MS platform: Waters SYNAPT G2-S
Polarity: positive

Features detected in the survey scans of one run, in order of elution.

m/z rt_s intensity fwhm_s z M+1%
215.1794 350 2.5e3 29 - -
409.2947 350 2.3e3 34 1 25
168.0807 350 2.3e3 34 - -
485.2058 350 2.3e3 37 1 28
153.0695 350 2.2e3 29 - -
147.1171 350 2.1e3 41 - -
521.1799 350 1.9e3 37 1 21
195.1165 350 1.9e3 34 - -
119.0859 350 1.9e3 44 - -
105.0700 350 1.8e3 34 - -
542.3130 354 3.0e3 12 - -
469.2302 354 2.5e3 29 1 30
583.3223 357 5.0e3 54 - -
496.2713 357 2.8e3 32 1 35
532.2924 357 2.5e3 37 1 39
361.2728 362 2.0e4 20 1 25
570.2813 362 6.2e3 17 1 30
659.2556 362 5.9e3 20 1 29
385.2720 362 3.9e3 17 1 26
621.3005 362 3.5e3 20 - -
290.1592 362 3.2e3 20 - -
546.2787 362 2.9e3 12 - -
363.2864 362 2.9e3 17 - -
460.2497 362 2.8e3 41 - -
643.2823 362 2.8e3 20 - -
169.1336 362 2.3e3 90 1 20
341.2466 366 2.6e3 17 - -
668.3954 366 1.9e3 61 1 64
269.2260 366 1.7e3 20 - -
799.2446 371 5.9e3 32 1 78
603.2893 371 5.7e3 22 1 33
281.1059 371 5.0e3 17 - -
237.1166 371 3.4e3 17 - -
144.0811 371 3.3e3 20 - -
526.3114 371 2.6e3 17 - -
240.2317 371 2.1e3 151 - -
137.0464 374 8.2e5 20 1 5
291.0694 374 2.5e4 25 1 13
269.0876 374 1.9e4 20 1 12
110.0353 374 1.7e4 20 1 4
119.0356 374 1.5e4 20 1 6
583.3209 374 1.5e4 29 1 32
159.0278 374 1.0e4 29 - -
559.1485 374 9.2e3 15 1 24
341.3041 374 8.3e3 17 1 26
537.1665 374 6.3e3 20 1 27
565.3113 374 4.2e3 17 1 34
188.1758 374 3.6e3 42 - -
329.0253 374 2.8e3 29 - -
327.1410 374 2.3e3 15 - -
623.3137 374 2.2e3 25 - -
235.0136 374 2.0e3 20 - -
120.0199 374 2.0e3 15 - -
100.0762 374 1.7e3 42 - -
601.3315 374 1.7e3 17 - -
581.3076 379 2.1e3 20 1 37
313.2738 379 1.9e3 57 1 35
307.0432 382 9.6e4 33 1 11
232.1539 382 3.8e4 17 1 13
412.2833 382 1.0e4 20 1 26
430.2933 382 8.6e3 24 1 32
175.0017 382 5.2e3 33 - -
305.1598 382 4.5e3 17 - -
575.1219 382 4.2e3 29 1 32
577.2790 382 3.9e3 20 1 41
171.1493 382 3.9e3 42 - -
173.0808 382 3.9e3 20 - -
555.2922 382 3.6e3 20 1 20
466.3146 382 2.9e3 20 1 30
448.3036 382 2.6e3 20 - -
118.0865 382 2.4e3 49 - -
734.3934 382 1.8e3 20 1 55
134.1178 382 1.8e3 50 - -
504.2698 386 3.0e3 20 1 35
344.9987 386 3.0e3 37 - -
488.2939 386 2.8e3 15 1 39
120.0812 391 1.1e5 17 1 8
103.0546 391 1.6e4 17 - -
166.0862 391 8.9e3 17 - -
118.0655 391 7.5e3 28 - -
379.1348 391 1.9e3 17 - -
149.0599 391 1.8e3 17 - -
382.1784 394 5.1e4 25 1 22
338.1890 394 2.7e4 25 1 20
185.0983 394 9.5e3 25 - -
158.1178 399 4.3e5 17 1 8
613.2800 399 1.1e4 17 - -
462.2657 399 9.7e3 20 1 30
420.1340 399 8.7e3 25 1 25
533.3209 399 4.9e3 20 - -
480.2764 399 4.2e3 50 1 35
679.3797 399 3.7e3 17 - -
498.2864 399 3.6e3 17 1 33
645.3307 399 3.5e3 20 1 38
516.2963 399 2.4e3 17 1 35
623.3461 399 1.9e3 21 - -
188.0707 403 2.4e4 17 1 13
146.0603 403 1.5e4 17 1 11
144.0812 403 5.5e3 17 1 13
404.1604 403 2.8e3 25 - -
